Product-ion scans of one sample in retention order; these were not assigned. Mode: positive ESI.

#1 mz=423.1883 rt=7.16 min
105.033 2
162.979 2
301.103 2
301.148 28
302.152 6
353.208 7
354.211 2
357.237 2
371.220 10
372.217 3
420.291 31
421.296 5
423.186 100

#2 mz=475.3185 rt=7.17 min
89.061 2
133.087 3
427.320 2
472.308 19
472.807 10
473.357 100
473.817 3
475.318 82

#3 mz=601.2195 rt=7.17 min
89.061 1
121.066 1
133.088 2
163.080 1
177.118 1
233.083 17
234.087 2
261.115 1
365.142 1
381.104 22
382.107 5
409.140 1
421.136 1
479.177 6
480.182 1
598.367 1
599.368 1
601.219 100

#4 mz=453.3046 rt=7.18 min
89.062 2
133.087 8
161.069 2
177.114 4
205.052 2
233.074 5
241.219 3
251.059 3
251.091 3
275.115 3
371.226 2
428.289 3
450.295 32
450.798 20
451.301 8
453.304 100

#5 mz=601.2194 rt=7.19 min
133.090 2
149.063 1
163.079 1
177.116 1
233.042 1
233.083 16
234.089 1
261.116 1
365.147 2
366.146 1
381.105 21
382.105 4
409.131 1
421.136 1
479.180 13
480.183 4
599.373 2
601.220 100

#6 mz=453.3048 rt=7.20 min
89.062 4
105.036 2
133.065 2
133.088 4
149.062 2
205.052 2
207.059 2
233.075 2
251.057 2
251.090 4
428.282 2
450.296 32
450.747 2
450.799 21
451.264 3
451.303 7
451.800 3
453.305 100

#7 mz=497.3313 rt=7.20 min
80.057 1
85.104 1
89.063 3
105.036 1
133.090 4
144.077 2
149.062 1
177.116 2
207.061 1
251.085 1
261.116 2
277.097 1
375.212 2
494.320 8
494.825 11
495.302 7
495.831 1
497.331 100

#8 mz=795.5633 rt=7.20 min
133.089 1
793.547 2
795.564 100

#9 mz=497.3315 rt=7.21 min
85.105 1
89.062 4
102.069 2
105.035 1
133.089 5
144.081 2
177.118 3
218.100 1
241.221 1
251.087 1
277.105 2
289.171 2
472.312 2
494.324 11
494.825 8
495.328 5
495.827 1
497.331 100

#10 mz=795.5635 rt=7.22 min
792.481 1
793.485 1
793.548 1
795.564 100

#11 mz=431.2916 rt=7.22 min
89.062 3
95.091 2
133.089 4
251.085 4
277.104 2
406.263 3
428.281 28
428.783 24
429.329 100
429.778 4
431.291 47

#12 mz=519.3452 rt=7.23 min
89.063 2
133.090 3
177.116 3
233.076 1
362.240 1
494.335 1
516.337 7
516.843 5
517.384 50
519.345 100

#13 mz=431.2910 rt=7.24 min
89.062 5
133.088 7
149.063 3
163.027 2
207.058 4
233.076 7
251.084 4
274.188 3
277.107 4
365.157 2
406.264 3
406.770 2
428.281 33
428.784 24
429.328 100
431.290 41

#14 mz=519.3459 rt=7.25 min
89.062 3
102.071 2
111.119 1
124.085 1
133.088 4
177.115 2
233.078 1
277.103 1
333.201 1
362.244 1
419.241 1
516.341 10
516.744 1
516.839 7
517.384 27
519.345 100

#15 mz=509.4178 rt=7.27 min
71.088 3
85.103 3
89.062 18
133.089 19
134.093 2
144.080 3
177.118 9
207.057 2
221.145 2
233.076 2
289.168 2
327.207 3
377.228 2
507.254 3
507.340 100

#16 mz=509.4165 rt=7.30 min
69.073 4
71.089 4
85.104 20
89.062 33
90.066 4
99.118 4
117.099 4
133.089 67
177.115 21
221.144 4
251.086 4
283.182 4
289.169 7
333.198 6
362.237 4
465.391 5
483.801 4
507.341 100

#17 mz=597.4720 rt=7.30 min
85.104 14
89.062 54
99.120 8
113.134 6
133.088 100
134.093 7
149.064 11
163.082 10
177.116 33
221.143 8
233.083 31
311.264 7
318.208 6
381.104 37
382.103 6
415.258 6
479.178 18
595.397 51

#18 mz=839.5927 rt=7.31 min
133.087 1
837.571 2
839.591 100

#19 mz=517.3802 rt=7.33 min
89.062 1
133.088 1
177.114 1
252.175 1
262.133 1
289.169 1
333.195 1
377.221 1
514.324 1
514.829 1
515.324 1
515.369 1
515.827 1
517.383 100

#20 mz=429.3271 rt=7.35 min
89.062 1
102.069 1
124.085 1
133.087 2
163.033 1
177.118 1
181.043 1
207.056 2
233.074 1
251.084 2
277.105 1
318.216 1
321.126 1
406.236 1
406.269 2
406.781 1
427.302 1
429.329 100

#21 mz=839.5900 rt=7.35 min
133.089 1
836.648 1
837.574 1
839.589 100

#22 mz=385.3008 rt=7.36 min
89.063 1
149.066 1
161.069 1
181.038 3
183.082 2
205.095 1
207.059 6
233.076 2
251.088 5
274.182 2
277.103 5
293.146 2
321.129 2
362.241 2
365.161 2
385.301 100

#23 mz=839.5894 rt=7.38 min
133.089 1
501.270 1
837.571 1
839.590 100

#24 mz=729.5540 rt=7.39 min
85.103 6
87.047 8
89.062 43
113.135 8
117.094 9
133.089 100
134.091 6
175.101 7
177.116 42
183.214 13
221.142 6
271.268 8
315.293 5
663.479 7
680.450 6
726.434 7
726.484 9
727.469 7

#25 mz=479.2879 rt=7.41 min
89.062 6
133.088 10
137.003 43
147.024 6
175.017 3
177.116 3
191.014 16
193.064 4
200.998 11
219.010 100
220.013 8
237.019 10
275.070 7
283.183 5
293.084 10
349.147 6
476.320 7
477.330 8

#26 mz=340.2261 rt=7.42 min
105.037 26
161.068 6
163.031 8
163.078 23
181.039 6
183.081 11
189.047 9
205.097 8
207.058 20
225.072 5
227.109 9
233.076 17
251.087 35
277.104 21
318.214 15
321.130 8
338.120 5
340.228 100

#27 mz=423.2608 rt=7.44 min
134.987 10
152.998 44
162.982 33
180.993 100
181.996 5
199.004 16
237.057 5

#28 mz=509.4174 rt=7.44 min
71.088 12
85.105 16
89.063 69
111.118 8
117.095 8
133.089 100
134.090 8
177.116 34
221.144 9
274.185 11
296.199 89
296.703 32
327.212 9
367.092 13
385.105 8
441.167 24
507.214 7
507.338 11

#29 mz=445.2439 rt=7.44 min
179.072 6
259.040 6
315.104 8
333.115 5
343.172 2
389.179 11
390.184 2
443.345 100
445.243 25

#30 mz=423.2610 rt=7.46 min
134.987 12
152.998 49
162.982 36
180.993 100
181.997 4
199.004 15
237.057 4

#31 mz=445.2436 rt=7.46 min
179.072 6
259.040 5
315.104 7
333.116 5
389.179 9
443.345 100
445.244 20

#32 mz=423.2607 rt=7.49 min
134.987 14
152.998 50
162.982 36
180.993 100
181.997 5
199.004 15
237.058 4

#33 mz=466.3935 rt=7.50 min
71.090 10
85.105 11
89.062 60
133.089 63
134.092 7
152.996 12
161.064 6
162.982 13
177.116 17
180.993 100
181.997 5
199.001 15
237.060 6
239.153 5
252.171 29
255.067 5
283.181 16
311.127 5

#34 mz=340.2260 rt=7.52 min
105.036 29
139.052 7
161.068 10
163.078 30
181.043 10
183.082 9
207.057 19
227.107 10
233.075 17
249.125 10
251.085 20
277.100 19
298.280 6
318.213 13
318.711 7
321.128 14
338.122 5
340.226 100

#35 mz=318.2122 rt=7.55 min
105.037 10
139.055 8
145.020 8
149.063 28
150.064 32
161.066 11
163.032 16
181.042 9
183.081 16
189.048 13
205.096 10
207.059 21
227.109 18
233.074 26
251.084 31
277.100 26
296.198 18
318.212 100

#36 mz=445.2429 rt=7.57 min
179.072 3
259.039 3
315.103 4
333.114 3
389.179 5
443.344 100
445.242 12

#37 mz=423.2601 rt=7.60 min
89.062 7
133.088 8
134.985 11
152.998 46
154.001 2
162.982 32
180.993 100
181.996 6
199.004 14
237.058 3
239.156 2

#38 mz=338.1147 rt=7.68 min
161.069 22
233.072 20
249.122 20
338.116 100

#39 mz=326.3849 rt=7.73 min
184.206 1
186.225 18
187.226 3
326.384 100

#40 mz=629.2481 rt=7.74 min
89.061 2
133.088 3
149.057 2
163.077 2
177.113 3
261.114 25
262.117 3
287.092 4
337.113 2
385.167 2
409.133 29
410.136 5
411.134 2
507.206 10
508.207 2
626.436 2
627.444 2
629.249 100

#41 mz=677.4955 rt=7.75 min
337.111 21
338.112 3
365.144 41
366.145 6
631.404 1
675.433 1
677.494 100

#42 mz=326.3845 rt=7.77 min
184.207 2
186.225 22
187.230 2
326.384 100

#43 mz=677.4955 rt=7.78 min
337.111 20
338.113 4
365.142 45
366.148 8
631.405 1
675.467 1
677.496 100

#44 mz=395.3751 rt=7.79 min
95.088 18
107.088 23
109.104 16
121.105 19
131.090 21
133.104 38
135.119 16
145.103 100
146.106 20
147.120 65
149.135 18
159.119 79
173.131 24
175.149 14
199.152 27
213.168 19
241.201 13
395.378 75

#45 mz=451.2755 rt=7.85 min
149.062 3
205.167 3
395.210 12
449.309 3
451.276 100

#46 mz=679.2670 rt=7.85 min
337.110 45
338.113 10
365.142 98
366.147 27
367.153 3
677.494 100

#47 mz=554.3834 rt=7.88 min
455.380 2
551.375 5
551.877 2
554.383 100

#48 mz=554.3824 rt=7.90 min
89.063 2
133.087 2
551.376 5
551.868 2
552.382 2
554.383 100

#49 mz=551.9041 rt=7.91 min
548.379 9
549.332 16
549.386 100
550.346 8
550.390 48

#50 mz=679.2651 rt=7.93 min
337.062 2
337.111 50
338.113 8
365.143 100
366.145 16
677.494 36

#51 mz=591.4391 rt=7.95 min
411.370 100
412.373 30
413.375 5
429.382 5
589.440 44
591.445 3

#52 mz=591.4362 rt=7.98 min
411.370 100
412.374 36
413.375 4
429.377 5
589.440 48

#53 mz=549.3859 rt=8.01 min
233.080 5
337.112 29
338.112 4
365.154 3
546.415 28
547.312 3
547.371 14
549.387 100

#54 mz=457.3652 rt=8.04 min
149.064 4
161.136 3
175.154 3
209.132 3
213.169 3
261.113 3
421.354 25
422.359 4
437.350 5
439.358 7
440.367 6
455.359 48
457.359 100

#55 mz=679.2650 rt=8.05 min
337.110 55
338.117 12
339.112 2
365.142 100
366.144 25
367.148 3
677.494 34

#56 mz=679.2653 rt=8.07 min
337.111 48
338.115 10
365.142 100
366.146 25
367.145 3
677.372 2
677.494 36

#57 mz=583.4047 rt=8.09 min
117.093 2
337.111 2
483.367 2
558.025 7
580.387 4
581.313 2
581.406 2
583.403 100

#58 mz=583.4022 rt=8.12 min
117.091 1
175.136 1
337.108 2
558.019 5
580.395 3
580.889 2
581.379 1
583.404 100

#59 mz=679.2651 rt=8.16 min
337.110 47
338.113 7
339.124 2
365.142 100
366.145 23
367.152 4
677.495 3

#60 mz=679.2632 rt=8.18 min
337.111 54
338.114 11
365.071 3
365.141 100
366.143 27
367.151 3
677.436 3

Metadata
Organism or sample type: Homo sapiens
Mass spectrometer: maXis
Preparation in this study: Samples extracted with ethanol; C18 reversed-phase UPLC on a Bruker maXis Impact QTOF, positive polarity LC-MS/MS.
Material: skin swab
Method: C18 RP-UPLC maXis Impact positive mode
Clinical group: healthy late preterm infant
Tags: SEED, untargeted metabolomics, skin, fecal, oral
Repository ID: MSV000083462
